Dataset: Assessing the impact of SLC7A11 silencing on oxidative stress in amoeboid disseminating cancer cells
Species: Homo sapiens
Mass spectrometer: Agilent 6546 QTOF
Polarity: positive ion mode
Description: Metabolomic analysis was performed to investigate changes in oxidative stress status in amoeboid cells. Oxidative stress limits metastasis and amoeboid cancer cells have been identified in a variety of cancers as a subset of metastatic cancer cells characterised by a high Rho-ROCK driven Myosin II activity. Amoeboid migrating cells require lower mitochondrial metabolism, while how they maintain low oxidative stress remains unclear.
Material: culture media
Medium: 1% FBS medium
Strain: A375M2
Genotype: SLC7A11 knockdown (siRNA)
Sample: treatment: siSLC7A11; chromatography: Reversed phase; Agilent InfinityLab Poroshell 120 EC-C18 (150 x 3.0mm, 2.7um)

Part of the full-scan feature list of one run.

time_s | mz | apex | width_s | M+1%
620 | 390.878 | 3.4e4 | 26 | -
620 | 328.126 | 3.3e4 | 7 | 22
620 | 180.061 | 3.2e4 | 14 | 10
620 | 300.132 | 3.2e4 | 7 | -
620 | 130.085 | 2.0e4 | 6 | -
620 | 158.080 | 1.7e4 | 7 | -
620 | 242.031 | 1.3e4 | 8 | -
620 | 226.054 | 1.1e4 | 7 | -
620 | 627.314 | 1.0e4 | 5 | -
620 | 340.175 | 1.0e4 | 5 | 37
620 | 652.405 | 8.5e3 | 5 | -
620 | 140.949 | 8.0e3 | 23 | -
620 | 158.058 | 7.9e3 | 6 | -
620 | 282.891 | 7.8e3 | 9 | -
620 | 269.109 | 6.9e3 | 7 | -
621 | 176.970 | 4.0e4 | 23 | -
621 | 102.925 | 2.8e4 | 24 | -
621 | 534.117 | 1.9e4 | 6 | 35
621 | 298.868 | 1.5e4 | 9 | -
621 | 117.930 | 1.0e4 | 11 | -
621 | 453.339 | 1.0e4 | 6 | -
621 | 450.807 | 7.8e3 | 22 | -
621 | 374.902 | 7.6e3 | 35 | -
621 | 491.296 | 6.8e3 | 5 | -
621 | 304.884 | 5.9e3 | 8 | -
621 | 326.866 | 5.8e3 | 6 | 70
622 | 116.940 | 2.4e4 | 25 | -
622 | 428.825 | 1.8e4 | 24 | -
622 | 258.880 | 8.5e3 | 18 | -
622 | 136.930 | 6.6e3 | 21 | -
622 | 371.989 | 5.6e3 | 8 | -
623 | 126.935 | 1.3e4 | 16 | -
623 | 218.887 | 9.3e3 | 21 | -
624 | 386.188 | 1.1e4 | 11 | 23
625 | 881.337 | 8.4e3 | 6 | 82
625 | 870.346 | 6.9e3 | 7 | 90
625 | 878.326 | 6.2e3 | 7 | 73
626 | 362.188 | 3.3e4 | 5 | 40
626 | 323.157 | 1.1e4 | 7 | -
626 | 528.196 | 6.6e3 | 12 | -
626 | 859.358 | 6.5e3 | 6 | 63
627 | 701.386 | 3.8e4 | 6 | 36
627 | 260.183 | 1.8e4 | 5 | -
627 | 295.113 | 1.6e4 | 5 | 21
627 | 345.139 | 1.6e4 | 6 | -
627 | 696.431 | 8.6e3 | 4 | -
627 | 311.071 | 6.6e3 | 4 | -
628 | 239.965 | 8.4e3 | 24 | -
628 | 136.074 | 6.7e3 | 6 | -
629 | 470.183 | 2.3e4 | 5 | 21
630 | 534.968 | 1.2e4 | 11 | -
630 | 125.026 | 1.2e4 | 12 | -
630 | 294.977 | 9.4e3 | 10 | -
630 | 196.915 | 9.0e3 | 9 | -
630 | 215.021 | 8.0e3 | 11 | -
630 | 350.982 | 7.7e3 | 13 | -
630 | 440.171 | 7.3e3 | 6 | -
630 | 275.970 | 7.0e3 | 7 | -
630 | 237.002 | 7.0e3 | 17 | -
630 | 383.029 | 6.1e3 | 11 | -
630 | 330.989 | 5.9e3 | 15 | -
631 | 366.959 | 4.0e4 | 12 | 12
631 | 382.925 | 2.6e4 | 15 | 13
631 | 157.016 | 2.3e4 | 12 | -
631 | 467.086 | 1.5e4 | 9 | 28
631 | 619.129 | 1.3e4 | 8 | 25
631 | 540.985 | 1.3e4 | 9 | -
631 | 434.841 | 1.2e4 | 24 | -
631 | 305.082 | 9.7e3 | 8 | 34
631 | 194.064 | 9.2e3 | 12 | -
631 | 771.174 | 7.9e3 | 8 | 43
631 | 777.188 | 7.1e3 | 8 | 56
631 | 687.011 | 6.4e3 | 13 | -
631 | 109.942 | 6.0e3 | 25 | -
632 | 625.146 | 1.9e4 | 8 | 26
632 | 210.042 | 1.7e4 | 11 | -
632 | 479.120 | 1.6e4 | 8 | 22
632 | 327.076 | 1.5e4 | 8 | -
632 | 242.915 | 1.5e4 | 15 | -
632 | 169.016 | 1.4e4 | 11 | -
632 | 457.126 | 7.3e3 | 8 | -
632 | 141.021 | 7.1e3 | 13 | -
632 | 693.028 | 6.6e3 | 10 | -
632 | 923.219 | 5.9e3 | 7 | -
632 | 631.164 | 5.6e3 | 7 | -
633 | 388.941 | 2.4e4 | 12 | 9
633 | 745.412 | 2.4e4 | 5 | 47
633 | 180.928 | 1.4e4 | 25 | -
633 | 252.863 | 1.1e4 | 23 | -
633 | 233.080 | 1.0e4 | 9 | -
633 | 340.878 | 8.7e3 | 15 | -
633 | 456.823 | 8.0e3 | 24 | -
633 | 267.154 | 6.9e3 | 10 | -
634 | 384.201 | 1.3e4 | 5 | 39
634 | 123.010 | 6.9e3 | 15 | -
635 | 238.043 | 1.9e4 | 8 | -
635 | 384.069 | 7.6e3 | 7 | -
635 | 389.046 | 5.8e3 | 13 | -
636 | 232.026 | 1.6e4 | 8 | -
636 | 272.183 | 1.1e4 | 6 | -
636 | 407.988 | 1.1e4 | 7 | -
636 | 216.061 | 7.4e3 | 7 | -
637 | 816.632 | 2.7e4 | 5 | -
637 | 820.419 | 1.3e4 | 5 | -
637 | 820.823 | 1.1e4 | 4 | -
637 | 1030.775 | 1.0e4 | 6 | 135
637 | 384.150 | 1.0e4 | 5 | -
637 | 820.430 | 1.0e4 | 5 | -
637 | 1025.022 | 8.6e3 | 6 | -
637 | 820.224 | 7.2e3 | 5 | -
637 | 362.168 | 7.1e3 | 5 | -
637 | 297.085 | 7.0e3 | 12 | -
637 | 504.176 | 6.9e3 | 5 | -
637 | 824.014 | 6.7e3 | 7 | 66
637 | 1069.523 | 6.6e3 | 5 | -
637 | 429.970 | 6.5e3 | 6 | -
637 | 827.632 | 6.4e3 | 5 | -
638 | 816.429 | 4.0e4 | 6 | -
638 | 1020.034 | 3.7e4 | 6 | 17
638 | 1019.783 | 3.5e4 | 6 | 92
638 | 816.626 | 2.6e4 | 7 | -
638 | 1025.528 | 2.5e4 | 5 | -
638 | 1020.535 | 2.0e4 | 7 | -
638 | 815.828 | 1.8e4 | 6 | -
638 | 816.830 | 1.7e4 | 6 | -
638 | 1025.278 | 1.7e4 | 6 | 124
638 | 1019.532 | 1.6e4 | 6 | -
638 | 820.623 | 1.3e4 | 5 | -
638 | 1026.025 | 1.2e4 | 5 | -
638 | 481.171 | 1.2e4 | 11 | -
638 | 1026.038 | 1.0e4 | 5 | -
638 | 798.821 | 9.6e3 | 5 | -
638 | 824.024 | 8.4e3 | 9 | 53
638 | 1029.268 | 7.6e3 | 7 | 68
638 | 1029.770 | 7.1e3 | 7 | -
638 | 1036.274 | 6.3e3 | 4 | 90
638 | 821.224 | 6.0e3 | 5 | -
638 | 970.006 | 5.6e3 | 6 | -
639 | 260.183 | 2.2e4 | 5 | -
639 | 438.201 | 1.5e4 | 5 | 24
639 | 406.214 | 1.5e4 | 4 | -
639 | 789.440 | 1.1e4 | 5 | -
639 | 799.017 | 9.7e3 | 5 | -
639 | 701.488 | 8.2e3 | 4 | -
639 | 1029.527 | 6.8e3 | 4 | 74
639 | 132.101 | 6.6e3 | 9 | -
640 | 230.046 | 2.8e4 | 14 | -
640 | 416.083 | 1.7e4 | 6 | -
640 | 390.156 | 1.1e4 | 4 | -
640 | 823.827 | 8.2e3 | 5 | -
640 | 293.144 | 7.4e3 | 13 | -
640 | 998.276 | 7.2e3 | 5 | -
640 | 586.028 | 6.8e3 | 13 | -
640 | 158.025 | 6.7e3 | 12 | -
640 | 370.094 | 6.6e3 | 6 | -
640 | 353.154 | 6.2e3 | 18 | -
640 | 998.018 | 5.6e3 | 5 | 73
641 | 1051.296 | 2.3e4 | 7 | 35
641 | 314.168 | 2.0e4 | 9 | -
641 | 841.440 | 1.7e4 | 5 | -
641 | 336.150 | 1.6e4 | 9 | 22
641 | 841.038 | 1.6e4 | 4 | -
641 | 841.239 | 1.5e4 | 6 | 63
641 | 447.137 | 1.3e4 | 4 | -
641 | 1056.791 | 1.0e4 | 7 | 36
641 | 841.638 | 8.9e3 | 6 | -
641 | 1056.530 | 7.9e3 | 5 | 145
641 | 1052.283 | 7.0e3 | 5 | -
641 | 841.839 | 6.2e3 | 11 | -
642 | 835.369 | 3.1e4 | 6 | 49
642 | 579.232 | 2.2e4 | 5 | -
642 | 1051.045 | 2.2e4 | 7 | 83
642 | 851.337 | 1.9e4 | 5 | -
642 | 1051.797 | 1.4e4 | 6 | -
642 | 110.974 | 1.4e4 | 9 | -
642 | 425.156 | 1.3e4 | 6 | -
642 | 317.086 | 1.2e4 | 7 | -
642 | 1050.793 | 9.6e3 | 6 | -
642 | 857.355 | 8.7e3 | 4 | -
642 | 1057.035 | 7.5e3 | 7 | -
642 | 1056.542 | 7.3e3 | 9 | 157
642 | 668.993 | 7.1e3 | 7 | -
642 | 1113.479 | 5.9e3 | 5 | 79
642 | 249.089 | 5.7e3 | 7 | -
643 | 141.101 | 4.1e4 | 7 | 10
643 | 183.147 | 3.8e4 | 6 | 14
643 | 557.248 | 3.6e4 | 6 | 29
643 | 829.355 | 2.5e4 | 5 | 43
643 | 573.215 | 2.5e4 | 6 | 27
643 | 493.037 | 1.6e4 | 9 | 22
643 | 170.108 | 1.3e4 | 8 | -
643 | 325.121 | 1.3e4 | 8 | -
643 | 455.078 | 1.2e4 | 8 | 38
643 | 341.099 | 1.1e4 | 8 | -
643 | 553.002 | 1.1e4 | 8 | -
643 | 749.173 | 1.0e4 | 7 | 34
643 | 1107.476 | 1.0e4 | 6 | 50
643 | 245.093 | 1.0e4 | 9 | -
643 | 265.113 | 9.4e3 | 14 | -
643 | 211.421 | 8.5e3 | 6 | -
